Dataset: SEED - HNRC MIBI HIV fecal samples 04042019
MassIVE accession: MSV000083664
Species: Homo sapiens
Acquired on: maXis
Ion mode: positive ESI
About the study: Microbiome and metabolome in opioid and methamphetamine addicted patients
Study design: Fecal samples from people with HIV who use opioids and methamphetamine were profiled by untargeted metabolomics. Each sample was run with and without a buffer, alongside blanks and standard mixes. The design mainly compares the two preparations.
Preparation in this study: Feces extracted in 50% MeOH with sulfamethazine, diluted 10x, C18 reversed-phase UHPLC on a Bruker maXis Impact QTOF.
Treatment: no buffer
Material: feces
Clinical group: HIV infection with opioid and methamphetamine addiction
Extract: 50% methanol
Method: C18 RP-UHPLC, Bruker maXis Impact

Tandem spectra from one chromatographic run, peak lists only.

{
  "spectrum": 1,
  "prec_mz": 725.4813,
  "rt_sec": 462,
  "ms2": [[725.4822,999]]
}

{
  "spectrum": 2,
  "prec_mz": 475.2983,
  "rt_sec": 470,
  "ms2": [[128.9521,37],[147.1144,40],[251.0457,891],[252.0490,64],[307.1087,999],[308.1112,162],[363.1717,601],[364.1754,198],[419.2357,52],[475.3019,776]]
}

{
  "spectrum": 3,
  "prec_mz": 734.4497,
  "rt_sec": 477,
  "ms2": [[133.0848,39],[554.3403,25],[734.4518,999]]
}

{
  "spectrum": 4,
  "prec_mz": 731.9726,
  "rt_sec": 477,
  "ms2": [[89.0572,679],[117.0896,648],[128.9551,780],[133.0857,726],[166.0897,999],[177.1120,968]]
}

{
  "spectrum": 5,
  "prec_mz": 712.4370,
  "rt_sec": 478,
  "ms2": [[89.0595,15],[128.9513,15],[712.4368,999]]
}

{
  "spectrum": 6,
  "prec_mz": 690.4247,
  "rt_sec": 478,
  "ms2": [[89.0591,39],[133.0867,16],[177.1111,26],[277.2151,14],[519.2641,14],[690.4238,999]]
}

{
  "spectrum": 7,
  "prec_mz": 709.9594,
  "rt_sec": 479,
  "ms2": [[133.0868,950],[177.0940,999],[233.1884,675],[277.2180,823],[691.4565,483]]
}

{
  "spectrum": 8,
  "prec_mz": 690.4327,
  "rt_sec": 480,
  "ms2": [[89.0598,30],[133.0870,54],[690.4301,999]]
}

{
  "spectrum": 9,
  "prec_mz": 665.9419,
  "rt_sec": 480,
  "ms2": [[89.0589,999],[128.9542,370],[133.0861,816],[165.0934,408],[177.0915,375],[239.1084,380]]
}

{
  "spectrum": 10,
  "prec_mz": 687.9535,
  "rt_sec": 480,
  "ms2": [[481.2716,999]]
}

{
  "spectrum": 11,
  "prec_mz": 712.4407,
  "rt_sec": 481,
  "ms2": [[128.9523,322],[712.4461,999]]
}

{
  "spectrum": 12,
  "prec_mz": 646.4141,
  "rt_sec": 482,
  "ms2": [[89.0598,33],[133.0885,23],[177.1108,17],[500.8148,12],[644.0279,14],[646.4132,999]]
}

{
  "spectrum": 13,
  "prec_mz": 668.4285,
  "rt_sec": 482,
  "ms2": [[668.4302,999]]
}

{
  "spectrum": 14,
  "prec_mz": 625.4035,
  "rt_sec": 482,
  "ms2": [[476.0038,35],[478.0007,56],[540.0194,118],[558.0283,34],[622.0433,999],[623.0463,262],[625.4061,109]]
}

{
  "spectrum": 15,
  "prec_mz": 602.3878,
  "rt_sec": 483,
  "ms2": [[89.0601,13],[133.0880,13],[599.3928,22],[602.3864,999]]
}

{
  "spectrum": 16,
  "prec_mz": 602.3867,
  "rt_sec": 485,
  "ms2": [[199.1001,20],[239.1132,22],[485.3727,17],[602.3866,999]]
}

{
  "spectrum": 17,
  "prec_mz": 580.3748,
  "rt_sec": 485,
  "ms2": [[199.0989,23],[580.3726,999]]
}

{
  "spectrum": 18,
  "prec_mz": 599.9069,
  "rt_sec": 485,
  "ms2": [[128.9541,999]]
}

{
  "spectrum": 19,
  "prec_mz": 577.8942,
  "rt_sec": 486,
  "ms2": [[133.0853,708],[177.1155,666],[233.1955,741],[277.2168,999]]
}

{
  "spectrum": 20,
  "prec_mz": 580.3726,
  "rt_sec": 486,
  "ms2": [[519.2760,90],[580.3715,999]]
}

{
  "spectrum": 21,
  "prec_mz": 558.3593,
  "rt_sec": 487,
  "ms2": [[128.9555,27],[555.3477,41],[558.3586,999]]
}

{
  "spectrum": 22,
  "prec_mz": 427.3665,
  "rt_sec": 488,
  "ms2": [[95.0871,194],[97.0661,142],[105.0709,181],[107.0863,290],[109.1017,179],[119.0868,376],[121.1033,322],[131.0873,179],[133.1030,325],[135.1182,299],[145.1034,228],[147.1191,456],[149.1334,237],[159.1197,453],[161.1345,588],[163.1506,378],[173.1352,235],[175.1509,648],[177.1673,462],[178.1707,112],[187.1517,360],[189.1667,665],[190.1703,122],[191.1817,107],[193.1620,151],[199.1509,117],[201.1674,999],[202.1709,142],[203.1823,328],[215.1835,688],[216.1880,170],[227.1835,110],[229.1996,160],[243.2159,112],[409.3548,469],[410.3587,161]]
}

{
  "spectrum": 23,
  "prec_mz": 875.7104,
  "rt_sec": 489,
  "ms2": [[449.3484,999],[450.3517,304],[451.3590,55],[467.3595,399],[468.3612,125]]
}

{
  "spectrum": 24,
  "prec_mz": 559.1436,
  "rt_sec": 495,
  "ms2": [[73.0477,18],[80.9496,15],[128.9557,18],[209.0372,13],[223.0684,70],[224.0727,45],[225.0654,87],[226.0458,15],[227.0456,19],[267.0013,23],[268.0098,13],[269.0000,22],[281.0527,28],[282.0607,28],[283.0551,45],[285.0192,12],[287.0158,21],[299.0692,35],[300.0649,15],[301.0670,49],[302.0639,15],[355.0753,20],[356.0764,11],[357.0729,93],[358.0764,32],[359.0854,18],[373.1115,14],[559.1437,999]]
}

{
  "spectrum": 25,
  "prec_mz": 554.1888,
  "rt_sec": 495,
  "ms2": [[73.0457,130],[128.9542,32],[147.0665,36],[149.0492,46],[207.0363,269],[209.0330,49],[223.0226,38],[223.0687,999],[224.0685,246],[225.0465,403],[226.0491,107],[227.0463,42],[265.0259,36],[267.0065,399],[268.0055,125],[268.9914,49],[281.0589,441],[282.0580,157],[283.0514,78],[285.0165,301],[286.0192,125],[287.0132,47],[297.0893,109],[299.0677,440],[300.0699,105],[301.0703,85],[341.0241,60],[355.0759,841],[356.0780,378],[357.0767,241],[358.0762,70],[359.0344,91],[371.1091,152],[372.1143,68],[373.1081,72]]
}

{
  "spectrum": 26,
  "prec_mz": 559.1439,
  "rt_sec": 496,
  "ms2": [[225.0466,43],[227.0427,69],[267.0000,60],[283.0526,78],[301.0640,59],[357.0743,102],[559.1454,999]]
}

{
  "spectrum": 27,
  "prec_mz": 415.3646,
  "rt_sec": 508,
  "ms2": [[95.0860,30],[123.0828,47],[146.1059,31],[151.0779,999],[152.0822,71],[177.0957,55],[184.8924,105],[191.1097,234],[205.1264,50]]
}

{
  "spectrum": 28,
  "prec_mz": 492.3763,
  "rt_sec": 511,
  "ms2": [[112.0368,86],[292.1932,526],[293.1972,149],[421.3401,131],[492.3775,999]]
}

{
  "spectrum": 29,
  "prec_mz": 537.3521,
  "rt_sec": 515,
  "ms2": [[184.8902,47],[242.8527,73],[267.0053,49],[282.2835,82],[355.0742,50],[537.3516,999]]
}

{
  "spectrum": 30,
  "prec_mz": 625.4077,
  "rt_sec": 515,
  "ms2": [[393.9797,32],[476.0058,32],[477.9987,42],[540.0195,110],[558.0306,32],[622.0417,999],[623.0453,257],[625.4056,57]]
}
